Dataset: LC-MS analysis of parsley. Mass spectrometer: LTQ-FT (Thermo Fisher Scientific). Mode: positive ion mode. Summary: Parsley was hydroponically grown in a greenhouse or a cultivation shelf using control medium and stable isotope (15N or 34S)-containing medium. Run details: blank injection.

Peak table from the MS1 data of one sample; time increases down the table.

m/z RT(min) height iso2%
198.185 81.02 6.2e3 -
342.254 81.02 5.6e3 -
789.840 81.02 4.9e3 -
552.896 81.09 9.8e3 -
1105.750 81.09 5.4e3 -
502.614 81.13 1.1e4 -
394.914 81.13 6.5e3 -
249.206 81.13 4.9e3 -
394.903 81.16 4.9e3 -
842.475 81.16 4.7e3 -
552.862 81.20 1.4e4 -
789.794 81.23 7.8e3 -
345.282 81.23 6.3e3 -
471.246 81.27 4.5e3 -
552.903 81.30 1.3e4 -
502.639 81.30 7.8e3 -
328.275 81.30 6.1e3 -
1343.880 81.30 5.6e3 -
325.255 81.30 5.5e3 -
271.188 81.30 4.5e3 -
614.320 81.34 1.5e4 -
552.888 81.34 1.4e4 -
789.827 81.34 8.0e3 -
502.631 81.34 7.7e3 -
1105.749 81.34 5.9e3 -
324.207 81.38 1.1e4 -
614.339 81.38 4.4e3 -
614.302 81.41 1.7e4 -
502.609 81.45 8.7e3 -
343.266 81.45 7.7e3 -
425.286 81.45 5.0e3 -
552.878 81.48 1.3e4 -
502.616 81.48 1.0e4 -
1382.132 81.48 7.4e3 -
1348.918 81.48 6.0e3 -
691.098 81.52 1.3e4 -
789.808 81.52 8.5e3 -
394.915 81.52 6.4e3 -
691.070 81.55 1.4e4 -
342.254 81.59 6.3e3 -
1105.719 81.59 6.2e3 -
426.430 81.59 4.0e3 -
614.272 81.62 1.3e4 -
614.257 81.62 5.8e3 -
552.835 81.62 5.5e3 -
394.897 81.62 5.3e3 -
376.288 81.62 4.7e3 -
368.573 81.62 4.2e3 -
614.310 81.66 1.6e4 -
343.266 81.66 8.2e3 -
502.624 81.66 8.2e3 -
691.057 81.69 1.2e4 -
552.846 81.69 1.0e4 -
1382.070 81.69 7.8e3 -
789.777 81.69 6.8e3 -
614.282 81.73 1.4e4 -
552.855 81.73 1.2e4 -
394.902 81.73 5.2e3 -
502.582 81.73 4.9e3 -
425.273 81.73 4.9e3 -
460.713 81.73 4.2e3 -
368.577 81.76 4.8e3 -
614.292 81.83 1.6e4 -
552.862 81.87 1.4e4 -
502.602 81.87 9.6e3 -
921.422 81.87 5.0e3 -
425.280 81.87 4.5e3 -
614.338 81.94 1.4e4 -
552.904 81.94 1.3e4 -
502.641 81.94 9.0e3 -
342.254 81.94 5.7e3 -
430.388 81.97 6.1e3 -
376.287 81.97 4.6e3 -
789.836 82.01 8.3e3 -
1105.762 82.01 6.2e3 -
709.514 82.01 4.4e3 -
394.924 82.01 4.0e3 -
552.895 82.05 1.5e4 -
691.117 82.05 1.4e4 -
502.632 82.05 1.0e4 -
359.261 82.08 8.5e3 -
430.389 82.08 7.9e3 -
345.282 82.12 5.6e3 -
323.240 82.12 4.8e3 -
552.870 82.19 1.6e4 -
789.809 82.19 8.7e3 -
425.285 82.19 5.9e3 -
460.724 82.19 5.6e3 -
325.255 82.19 4.6e3 -
1382.140 82.22 7.7e3 -
394.917 82.22 6.4e3 -
921.448 82.22 5.7e3 -
368.590 82.22 5.3e3 -
382.246 82.22 4.3e3 -
691.094 82.26 1.4e4 -
502.618 82.26 1.1e4 -
789.822 82.26 7.7e3 -
1105.724 82.26 7.6e3 -
460.734 82.26 5.3e3 -
342.254 82.26 5.3e3 -
614.309 82.29 1.7e4 -
552.879 82.29 1.6e4 -
471.246 82.29 4.3e3 -
394.920 82.33 5.1e3 -
502.605 82.36 9.3e3 -
614.274 82.36 5.0e3 -
198.184 82.36 4.4e3 -
614.289 82.40 1.7e4 -
691.072 82.40 1.4e4 -
475.297 82.40 8.9e3 -
789.794 82.40 8.5e3 -
1348.919 82.40 6.3e3 -
345.282 82.40 4.2e3 -
502.598 82.43 1.1e4 -
368.575 82.43 5.0e3 -
552.877 82.47 1.6e4 -
323.240 82.47 5.4e3 -
253.086 82.50 1.5e4 -
614.317 82.54 1.5e4 -
552.886 82.54 1.3e4 -
691.104 82.54 1.3e4 -
502.625 82.54 1.0e4 -
324.207 82.54 1.0e4 -
614.329 82.54 7.1e3 -
345.282 82.54 4.6e3 -
271.188 82.54 4.3e3 -
253.086 82.61 1.3e4 -
512.273 82.61 1.1e4 -
343.266 82.61 9.0e3 -
342.254 82.61 7.1e3 -
552.871 82.65 1.6e4 -
368.584 82.65 6.0e3 -
460.729 82.65 5.8e3 -
691.083 82.68 1.6e4 -
502.611 82.68 1.1e4 -
394.908 82.68 6.4e3 -
425.290 82.68 6.2e3 -
198.185 82.75 5.5e3 -
552.843 82.75 4.7e3 -
253.086 82.82 1.4e4 -
789.828 82.82 8.9e3 -
552.892 82.82 8.7e3 -
552.900 82.82 5.6e3 -
691.088 82.86 1.7e4 -
552.878 82.86 1.7e4 -
394.917 82.86 6.5e3 -
921.442 82.86 6.1e3 -
502.623 82.89 9.6e3 -
471.246 82.89 4.3e3 -
328.275 82.92 7.0e3 -
614.270 82.96 1.1e4 -
552.853 83.00 1.6e4 -
691.065 83.00 1.4e4 -
394.896 83.00 6.2e3 -
460.711 83.00 5.5e3 -
502.586 83.00 4.5e3 -
394.913 83.03 7.4e3 -
368.586 83.03 6.2e3 -
614.288 83.07 1.5e4 -
552.861 83.07 1.4e4 -
502.602 83.07 9.4e3 -
789.797 83.07 8.1e3 -
425.280 83.07 4.7e3 -
345.282 83.07 4.6e3 -
460.720 83.07 4.6e3 -
368.577 83.07 4.4e3 -
512.273 83.14 9.3e3 -
502.622 83.21 9.2e3 -
639.556 83.21 4.4e3 -
357.245 83.21 4.4e3 -
343.266 83.24 8.6e3 -
359.261 83.24 8.0e3 -
921.455 83.24 5.8e3 -
502.649 83.28 4.0e3 -
475.297 83.31 1.4e4 -
691.115 83.31 1.4e4 -
253.086 83.31 1.3e4 -
789.844 83.31 8.4e3 -
394.930 83.31 5.3e3 -
382.246 83.31 5.0e3 -
552.891 83.35 1.4e4 -
502.629 83.35 9.0e3 -
271.188 83.35 4.4e3 -
614.328 83.38 1.7e4 -
502.636 83.38 1.0e4 -
345.282 83.38 5.1e3 -
328.275 83.42 7.2e3 -
552.869 83.45 1.0e4 -
342.254 83.45 7.9e3 -
1105.734 83.45 7.4e3 -
1348.918 83.49 6.2e3 -
376.288 83.49 6.0e3 -
614.303 83.53 1.6e4 -
324.207 83.56 1.1e4 -
502.616 83.56 1.1e4 -
789.810 83.56 8.9e3 -
323.240 83.56 6.0e3 -
492.324 83.56 5.7e3 -
921.442 83.56 5.7e3 -
394.913 83.56 4.9e3 -
